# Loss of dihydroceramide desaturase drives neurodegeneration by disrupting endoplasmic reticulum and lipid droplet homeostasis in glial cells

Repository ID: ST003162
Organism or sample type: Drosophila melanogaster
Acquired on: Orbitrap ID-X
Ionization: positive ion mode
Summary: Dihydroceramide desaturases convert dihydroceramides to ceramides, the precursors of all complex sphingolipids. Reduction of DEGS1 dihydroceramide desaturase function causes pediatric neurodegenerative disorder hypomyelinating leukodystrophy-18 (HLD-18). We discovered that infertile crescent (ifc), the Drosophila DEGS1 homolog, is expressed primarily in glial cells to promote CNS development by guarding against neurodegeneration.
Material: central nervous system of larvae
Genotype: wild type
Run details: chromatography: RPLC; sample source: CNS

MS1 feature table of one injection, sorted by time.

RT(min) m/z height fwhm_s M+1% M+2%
13.66 642.210 1.1e5 5 48 31
13.66 670.242 2.7e4 6 - -
13.72 754.561 5.0e4 6 55 13
13.72 960.476 3.6e4 7 55 -
13.72 698.499 1.7e5 6 44 11
13.72 740.546 1.7e5 5 47 11
13.72 670.468 1.0e5 6 44 13
13.72 726.530 4.1e4 5 41 -
13.72 711.494 2.7e4 5 - -
13.73 1026.421 3.6e4 6 45 -
13.74 828.476 8.4e4 6 48 13
13.74 982.458 6.5e4 7 50 16
13.74 829.570 5.9e4 6 50 17
13.74 1004.440 5.2e4 7 45 -
13.79 677.461 1.4e5 6 38 9
13.79 492.478 1.2e5 6 - -
13.79 875.406 7.0e4 7 37 -
13.79 809.461 4.7e4 6 39 -
13.79 720.601 3.1e4 6 - -
13.79 891.372 2.6e4 6 - -
13.80 802.536 5.3e4 7 49 -
13.80 615.486 4.3e4 6 - -
13.80 897.388 3.3e4 6 47 -
13.80 1007.406 3.2e4 6 - -
13.80 734.617 2.9e4 6 - -
13.81 762.438 3.3e4 6 40 -
13.81 869.390 2.7e4 6 - -
13.81 831.443 1.2e5 6 44 10
13.81 853.424 9.0e4 6 41 15
13.81 493.481 4.4e4 6 17 -
13.81 1029.388 3.3e4 6 - -
13.81 573.488 2.9e4 5 39 -
13.82 1006.766 4.3e4 6 54 23
13.82 1051.369 3.1e4 6 - -
13.83 762.528 8.1e4 6 46 17
13.83 503.887 3.5e4 9 73 -
13.84 734.473 1.7e5 6 43 -
13.84 932.419 3.7e4 6 44 -
13.84 954.401 2.7e4 6 51 -
13.84 757.459 2.7e4 6 - -
